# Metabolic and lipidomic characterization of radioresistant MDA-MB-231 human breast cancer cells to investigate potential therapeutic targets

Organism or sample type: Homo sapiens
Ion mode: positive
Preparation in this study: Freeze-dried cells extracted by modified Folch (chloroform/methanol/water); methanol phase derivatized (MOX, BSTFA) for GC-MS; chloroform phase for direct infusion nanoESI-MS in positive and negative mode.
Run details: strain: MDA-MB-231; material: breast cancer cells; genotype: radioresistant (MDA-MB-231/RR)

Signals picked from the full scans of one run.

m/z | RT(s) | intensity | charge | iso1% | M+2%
795.7 | 115 | 2.8e4 | - | - | -
684.4 | 115 | 2.5e4 | - | - | -
776.7 | 115 | 2.4e4 | - | - | -
686.1 | 115 | 2.3e4 | - | - | -
630.9 | 115 | 2.1e4 | - | - | -
793.0 | 115 | 2.0e4 | - | - | -
507.3 | 115 | 2.6e4 | - | - | -
508.6 | 115 | 2.6e4 | - | - | -
703.6 | 115 | 2.6e4 | - | - | -
484.8 | 115 | 2.4e4 | - | - | -
831.2 | 115 | 2.2e4 | - | - | -
835.3 | 115 | 2.1e4 | - | - | -
766.2 | 115 | 2.0e4 | - | - | -
616.2 | 115 | 2.0e4 | - | - | -
1007.5 | 115 | 1.9e4 | - | - | -
1035.2 | 115 | 2.8e4 | - | - | -
1033.8 | 115 | 2.5e4 | - | - | -
747.6 | 115 | 2.4e4 | - | - | -
642.4 | 115 | 2.3e4 | - | - | -
742.3 | 115 | 2.0e4 | - | - | -
704.6 | 115 | 2.9e4 | - | - | -
721.4 | 115 | 2.8e4 | - | - | -
822.8 | 115 | 2.6e4 | - | - | -
772.6 | 115 | 2.5e4 | - | - | -
821.5 | 115 | 2.3e4 | - | - | -
794.7 | 115 | 2.3e4 | - | - | -
707.6 | 115 | 2.2e4 | - | - | -
828.0 | 115 | 2.0e4 | - | - | -
575.8 | 115 | 2.0e4 | - | - | -
825.2 | 115 | 2.8e4 | - | - | -
808.6 | 115 | 2.3e4 | - | - | -
648.5 | 115 | 2.2e4 | - | - | -
748.7 | 115 | 2.1e4 | - | - | -
775.4 | 115 | 2.8e4 | - | - | -
792.4 | 115 | 2.3e4 | - | - | -
1071.3 | 115 | 1.9e4 | - | - | -
944.0 | 115 | 1.9e4 | - | - | -
816.6 | 116 | 3.1e4 | - | - | -
773.3 | 116 | 2.5e4 | - | - | -
985.4 | 116 | 3.0e4 | - | - | -
565.3 | 116 | 1.9e4 | - | - | -
759.5 | 116 | 3.5e4 | - | - | -
762.9 | 116 | 2.8e4 | - | - | -
822.4 | 116 | 2.7e4 | - | - | -
820.7 | 116 | 2.6e4 | - | - | -
704.1 | 116 | 2.2e4 | - | - | -
676.8 | 116 | 2.0e4 | - | - | -
609.6 | 116 | 3.9e4 | - | - | -
799.2 | 116 | 3.5e4 | - | - | -
784.9 | 116 | 3.5e4 | - | - | -
580.7 | 116 | 2.6e4 | - | - | -
1042.3 | 116 | 2.0e4 | - | - | -
826.8 | 116 | 1.9e4 | - | - | -
760.0 | 116 | 3.9e4 | - | - | -
1008.6 | 116 | 2.9e4 | - | - | -
622.5 | 116 | 2.1e4 | - | - | -
601.0 | 116 | 2.0e4 | - | - | -
820.2 | 116 | 4.1e4 | - | - | -
625.8 | 116 | 2.8e4 | - | - | -
508.7 | 116 | 2.6e4 | - | - | -
1054.8 | 116 | 2.3e4 | 1 | 61 | -
1040.8 | 116 | 2.0e4 | - | - | -
485.0 | 116 | 2.3e4 | - | - | -
632.8 | 116 | 2.1e4 | - | - | -
827.7 | 116 | 1.9e4 | - | - | -
591.1 | 116 | 2.4e4 | - | - | -
615.4 | 116 | 2.2e4 | - | - | -
565.3 | 116 | 2.0e4 | - | - | -
1014.6 | 117 | 3.4e4 | - | - | -
623.0 | 117 | 2.3e4 | - | - | -
564.0 | 117 | 2.0e4 | - | - | -
768.2 | 117 | 2.0e4 | - | - | -
576.6 | 117 | 3.7e4 | - | - | -
622.7 | 117 | 2.2e4 | - | - | -
761.9 | 117 | 3.5e4 | - | - | -
718.4 | 117 | 2.3e4 | - | - | -
706.5 | 117 | 2.2e4 | - | - | -
831.6 | 117 | 2.2e4 | - | - | -
750.2 | 117 | 2.0e4 | - | - | -
840.8 | 117 | 2.0e4 | - | - | -
1036.8 | 117 | 3.2e4 | 1 | 55 | -
1168.5 | 117 | 2.2e4 | - | - | -
894.5 | 117 | 2.1e4 | - | - | -
777.1 | 117 | 2.0e4 | - | - | -
796.7 | 117 | 2.0e4 | - | - | -
1032.6 | 117 | 1.9e4 | - | - | -
817.5 | 117 | 3.7e4 | - | - | -
1027.0 | 117 | 2.0e4 | - | - | -
775.1 | 117 | 2.8e4 | - | - | -
684.6 | 117 | 1.9e4 | - | - | -
778.3 | 118 | 2.1e4 | - | - | -
718.6 | 118 | 2.1e4 | - | - | -
836.3 | 118 | 2.0e4 | - | - | -
693.3 | 118 | 2.0e4 | - | - | -
813.6 | 118 | 1.9e4 | - | - | -
896.1 | 118 | 3.0e4 | - | - | -
595.3 | 118 | 4.0e4 | - | - | -
817.4 | 118 | 3.2e4 | - | - | -
810.7 | 118 | 2.5e4 | - | - | -
563.8 | 118 | 2.4e4 | - | - | -
